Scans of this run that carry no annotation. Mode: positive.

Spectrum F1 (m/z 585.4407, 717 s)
107.0850 | 68
133.0993 | 71
135.1159 | 86
147.1149 | 71
161.1300 | 80
173.1324 | 69
213.1622 | 75
307.2268 | 100
335.2564 | 69
567.4417 | 84

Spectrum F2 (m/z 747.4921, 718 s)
121.0994 | 21
133.1011 | 21
135.1141 | 20
215.1780 | 17
233.1901 | 17
261.2193 | 23
307.2257 | 100
308.2297 | 20
335.2560 | 89
585.4532 | 24

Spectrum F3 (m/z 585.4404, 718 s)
121.0992 | 67
133.0999 | 71
135.1156 | 74
147.1153 | 89
159.1149 | 78
173.1314 | 95
215.1779 | 66
307.2254 | 100
335.2577 | 95
567.4385 | 68

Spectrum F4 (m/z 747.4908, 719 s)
135.1157 | 22
145.1002 | 15
147.1162 | 17
149.1311 | 16
233.1917 | 18
261.2211 | 18
307.2260 | 100
308.2302 | 19
335.2559 | 54
585.4518 | 26

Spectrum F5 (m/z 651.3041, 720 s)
459.2274 | 5
549.2863 | 7
559.2675 | 100
560.2715 | 31
561.2701 | 8
577.2776 | 7
587.2640 | 30
588.2697 | 8
619.2903 | 48
620.2896 | 24

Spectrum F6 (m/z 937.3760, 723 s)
159.0548 | 4
193.1200 | 4
491.2585 | 8
519.2977 | 6
769.4847 | 100
770.4974 | 56
771.4900 | 30
934.2084 | 6
935.4605 | 5
935.5740 | 32

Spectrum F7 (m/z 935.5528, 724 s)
311.2628 | 6
491.2605 | 19
492.2635 | 5
495.2955 | 7
519.2820 | 11
657.3359 | 12
681.3528 | 9
769.4871 | 100
770.4879 | 42
771.4892 | 7

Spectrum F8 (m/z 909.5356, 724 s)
311.2558 | 12
491.2597 | 11
653.3107 | 28
654.3375 | 9
659.3422 | 15
660.3392 | 11
747.5039 | 12
769.4868 | 100
770.4890 | 65
771.4915 | 16

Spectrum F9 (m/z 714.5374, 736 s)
245.2277 | 6
250.2527 | 12
262.2520 | 100
263.2568 | 24
272.2607 | 6
280.2608 | 12
516.4711 | 9
517.4843 | 10

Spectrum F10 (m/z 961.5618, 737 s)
104.1083 | 26
274.2682 | 32
681.3406 | 100
831.2591 | 28

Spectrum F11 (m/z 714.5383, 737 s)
250.2526 | 9
262.2523 | 100
263.2548 | 17
272.2575 | 6
280.2629 | 13
516.4774 | 14
517.4816 | 5
534.4874 | 8

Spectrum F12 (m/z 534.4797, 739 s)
107.0853 | 7
109.1003 | 8
121.0957 | 8
193.1982 | 7
195.0984 | 8
250.2520 | 15
262.2509 | 100
263.2523 | 20
280.2685 | 11
282.2707 | 14

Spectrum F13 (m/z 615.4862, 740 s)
95.0850 | 57
109.0975 | 57
131.0847 | 44
133.0997 | 67
135.1156 | 44
147.1157 | 50
161.1312 | 68
261.2225 | 44
335.2573 | 94
337.2707 | 100

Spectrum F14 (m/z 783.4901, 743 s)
184.0725 | 100
185.0757 | 6
505.2869 | 9
519.2903 | 5
783.5009 | 29

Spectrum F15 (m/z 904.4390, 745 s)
736.4556 | 7
736.5311 | 100
737.5354 | 49
738.5400 | 20
739.5413 | 5

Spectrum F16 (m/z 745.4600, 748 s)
109.1003 | 10
184.0712 | 100
185.0777 | 11
233.1940 | 12
307.2271 | 15
491.2583 | 81
492.2732 | 19
495.2932 | 35
496.2936 | 18
550.5227 | 15

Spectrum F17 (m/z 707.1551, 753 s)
134.9796 | 24
184.0729 | 100
185.0802 | 18
300.0662 | 12
301.0578 | 11
551.3289 | 15
575.4990 | 12
595.4743 | 31
596.4765 | 11
607.3848 | 11

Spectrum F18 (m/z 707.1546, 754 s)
184.0720 | 100
223.0636 | 31
285.0115 | 46
299.0638 | 52
355.0658 | 36
356.0688 | 52
357.0663 | 89
358.0662 | 40
361.0255 | 35
373.0994 | 31

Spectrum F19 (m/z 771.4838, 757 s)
184.0694 | 30
259.1989 | 10
284.8109 | 8
309.2481 | 13
313.2711 | 10
493.2785 | 100
494.2769 | 26
519.2896 | 38
520.2897 | 16
614.4512 | 8

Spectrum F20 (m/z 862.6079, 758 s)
252.2676 | 8
256.2675 | 5
264.2676 | 100
265.2707 | 17
282.2783 | 10
490.4957 | 5
502.4950 | 7
520.5081 | 32
521.5095 | 14

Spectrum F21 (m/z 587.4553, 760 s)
109.1002 | 58
133.1001 | 73
135.1154 | 94
149.1309 | 88
161.1328 | 55
261.2208 | 100
309.2433 | 84
335.2577 | 70
495.4174 | 61
569.4598 | 83

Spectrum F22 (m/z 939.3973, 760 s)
493.2757 | 12
771.5005 | 100
772.3665 | 4
772.5036 | 45
773.5059 | 21
937.1837 | 4

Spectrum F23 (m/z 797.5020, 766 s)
121.0638 | 3
175.1317 | 4
184.0747 | 18
195.1013 | 4
261.2264 | 4
284.0044 | 3
367.1744 | 3
519.2900 | 33
520.2934 | 11
797.5135 | 100

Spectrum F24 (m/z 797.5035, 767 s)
184.0668 | 5
335.2575 | 9
519.2922 | 100
520.2960 | 21
521.2983 | 4

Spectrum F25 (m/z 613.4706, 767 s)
107.0844 | 30
109.1002 | 44
121.0967 | 40
133.0990 | 45
147.1174 | 35
161.1309 | 36
259.2061 | 33
261.2203 | 68
335.2572 | 100
337.2686 | 44

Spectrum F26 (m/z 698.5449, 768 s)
184.0725 | 18
250.2493 | 6
262.2526 | 100
263.2554 | 18
280.2639 | 15
518.4904 | 5
680.5500 | 4

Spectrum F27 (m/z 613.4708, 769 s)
109.0994 | 46
121.0991 | 41
133.0995 | 40
135.1147 | 42
149.1318 | 39
259.2049 | 67
261.2206 | 73
335.2571 | 100
337.2732 | 52
595.4713 | 57

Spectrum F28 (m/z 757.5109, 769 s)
109.0990 | 13
131.0868 | 13
133.1005 | 18
159.1175 | 13
184.0729 | 100
261.2216 | 24
303.2281 | 13
335.2586 | 33
369.2419 | 15
757.5194 | 14

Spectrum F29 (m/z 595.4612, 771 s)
147.1156 | 7
282.2744 | 12
283.2658 | 14
309.3245 | 19
310.3088 | 100
311.3051 | 20
327.3384 | 18
328.3370 | 8
338.3383 | 6
595.4678 | 13

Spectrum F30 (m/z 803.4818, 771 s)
184.0706 | 87
261.2206 | 15
335.2577 | 44
497.3086 | 16
520.2967 | 24
521.3024 | 25
522.3039 | 17
799.5301 | 46
800.5309 | 100
801.5300 | 37

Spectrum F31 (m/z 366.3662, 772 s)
102.0888 | 8
119.0892 | 5
131.0878 | 4
241.1554 | 4
284.2938 | 100
285.3000 | 22

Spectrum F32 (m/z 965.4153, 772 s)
519.2896 | 9
797.5165 | 100
798.5253 | 50
799.5252 | 24

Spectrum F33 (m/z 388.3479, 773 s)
107.0690 | 13
122.0963 | 100
123.0991 | 14

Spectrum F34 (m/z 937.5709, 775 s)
295.1508 | 4
659.3679 | 8
660.3619 | 3
681.3326 | 4
682.3575 | 3
775.5364 | 3
797.5084 | 12
798.5195 | 10
799.5132 | 3
937.5845 | 100

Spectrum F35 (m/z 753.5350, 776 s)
91.0549 | 6
184.0702 | 20
239.2359 | 6
261.2261 | 16
313.2730 | 100
314.2731 | 9
335.2553 | 41
336.2635 | 10
573.4933 | 8
627.4746 | 6

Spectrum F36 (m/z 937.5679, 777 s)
313.2711 | 16
497.3106 | 14
659.3638 | 100
660.3646 | 43
661.3608 | 14
681.3464 | 88
682.3458 | 38
775.5353 | 33
776.5250 | 10
797.5214 | 10

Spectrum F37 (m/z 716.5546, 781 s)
184.0758 | 5
252.2663 | 15
253.2691 | 5
264.2677 | 100
265.2707 | 22
282.2786 | 13
506.4936 | 6
518.4911 | 15
519.4980 | 7
536.5075 | 7

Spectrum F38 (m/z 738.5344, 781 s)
95.0821 | 85
123.0808 | 64
147.1140 | 57
275.2174 | 65
283.1118 | 68
306.1998 | 60
573.4614 | 72
625.4572 | 66
627.4550 | 100

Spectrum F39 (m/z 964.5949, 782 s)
681.3478 | 10
683.3636 | 24
801.5455 | 11
964.6003 | 100

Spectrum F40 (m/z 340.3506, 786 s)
95.0831 | 60
97.0616 | 60
105.0342 | 46
109.1034 | 53
111.0752 | 42
111.1145 | 45
149.1310 | 100
165.0476 | 61
186.1838 | 53
229.1147 | 40

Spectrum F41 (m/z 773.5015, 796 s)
123.1184 | 26
146.0438 | 20
162.9353 | 22
181.1623 | 22
184.0695 | 80
233.1777 | 24
495.2928 | 100
496.3077 | 28
519.3040 | 42
549.3399 | 21

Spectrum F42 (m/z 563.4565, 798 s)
135.1165 | 33
149.1333 | 20
159.1149 | 15
173.1297 | 19
215.1809 | 52
233.1888 | 45
234.1926 | 14
307.2249 | 50
313.2727 | 100
314.2730 | 17

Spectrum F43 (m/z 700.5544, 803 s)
119.0796 | 5
184.0727 | 25
252.2659 | 16
264.2676 | 100
265.2697 | 14
282.2751 | 18
283.2771 | 6
503.4984 | 7
520.5042 | 6
682.5511 | 5

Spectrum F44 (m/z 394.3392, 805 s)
134.0968 | 16
149.0189 | 5
161.1293 | 4
252.0942 | 4
322.2491 | 10
323.2258 | 4
323.2562 | 9
394.3451 | 100

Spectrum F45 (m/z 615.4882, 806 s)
121.0996 | 20
147.1141 | 26
149.1315 | 24
259.2048 | 36
261.2193 | 32
335.2579 | 19
337.2719 | 51
597.4868 | 25
598.4962 | 21
615.4929 | 100

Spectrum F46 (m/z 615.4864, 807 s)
121.1003 | 66
123.1151 | 53
135.1166 | 55
149.1336 | 52
261.2193 | 70
263.2350 | 46
335.2584 | 100
337.2730 | 82
597.4823 | 68
598.4891 | 46

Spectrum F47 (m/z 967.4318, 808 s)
519.2909 | 10
521.3102 | 12
799.4466 | 6
799.5336 | 100
800.5355 | 53
801.5358 | 15
802.5264 | 5

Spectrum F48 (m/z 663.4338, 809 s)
383.1354 | 7
439.2027 | 58
440.2041 | 15
441.2196 | 6
495.2632 | 100
496.2694 | 42
551.3297 | 77
552.3226 | 24
607.3825 | 29
608.3920 | 19

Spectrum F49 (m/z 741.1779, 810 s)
167.0546 | 18
225.0432 | 16
239.0934 | 25
281.0539 | 15
299.0603 | 100
300.0638 | 23
344.9750 | 16
355.0724 | 15
359.0284 | 38
415.0360 | 17

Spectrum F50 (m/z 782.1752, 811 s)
184.0724 | 100
185.0764 | 5
357.0671 | 5

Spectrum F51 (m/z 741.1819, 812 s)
167.0553 | 51
225.0432 | 26
239.0940 | 34
281.0510 | 17
299.0614 | 100
300.0620 | 21
344.9759 | 17
355.0669 | 15
359.0268 | 52
415.0360 | 14

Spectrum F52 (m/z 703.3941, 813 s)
184.0702 | 63
483.2277 | 15
497.2731 | 18
645.3641 | 24
647.3387 | 10
671.3826 | 100
672.3890 | 39
673.3958 | 14
689.3958 | 13
690.3961 | 12

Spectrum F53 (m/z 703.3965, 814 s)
184.0721 | 25
228.1497 | 9
483.2263 | 15
497.2800 | 18
645.3729 | 18
646.3663 | 9
671.3828 | 100
672.3871 | 30
673.3840 | 10
689.3981 | 15

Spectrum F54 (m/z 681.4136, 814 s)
481.2106 | 55
513.2397 | 100
514.2431 | 27
535.2985 | 28
537.2773 | 59
569.3018 | 84
570.3008 | 27
591.3635 | 24
625.3602 | 51
647.4297 | 23

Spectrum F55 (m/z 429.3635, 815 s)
149.0946 | 17
163.1119 | 22
165.0901 | 100
166.0946 | 10
177.0909 | 27
191.1066 | 30
201.1296 | 10
205.1215 | 24
219.1393 | 12
429.3685 | 9

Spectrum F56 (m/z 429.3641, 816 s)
137.0948 | 9
149.0951 | 15
163.1112 | 19
165.0900 | 100
166.0933 | 11
175.1108 | 8
177.0903 | 27
191.1060 | 25
205.1217 | 24
219.1382 | 11

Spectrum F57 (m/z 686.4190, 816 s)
184.0731 | 82
207.0979 | 41
233.0876 | 39
263.2380 | 100
427.1831 | 37
571.4767 | 39
573.4818 | 78
574.4870 | 76
575.4976 | 67
684.5593 | 45

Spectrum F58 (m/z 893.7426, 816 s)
163.1123 | 9
165.0903 | 29
219.1319 | 5
373.3127 | 7
429.3722 | 100
430.3718 | 23

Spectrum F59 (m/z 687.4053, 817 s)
107.0839 | 4
184.0700 | 9
573.4812 | 5
575.4905 | 4
685.3506 | 7
685.4359 | 77
685.5511 | 14
687.4146 | 100

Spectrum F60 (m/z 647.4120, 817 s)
337.2324 | 3
347.1485 | 3
423.1745 | 8
479.2284 | 16
480.2417 | 4
535.2982 | 8
536.3043 | 5
591.3608 | 10
592.3608 | 5
647.4202 | 100

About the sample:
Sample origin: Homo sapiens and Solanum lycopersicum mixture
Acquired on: maXis
Study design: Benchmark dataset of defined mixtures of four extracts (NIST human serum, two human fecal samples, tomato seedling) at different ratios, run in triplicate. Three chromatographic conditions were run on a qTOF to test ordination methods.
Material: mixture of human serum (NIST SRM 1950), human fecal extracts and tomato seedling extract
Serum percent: 75
Extract: 70/30 methanol/water, SPE Oasis HLB
Title: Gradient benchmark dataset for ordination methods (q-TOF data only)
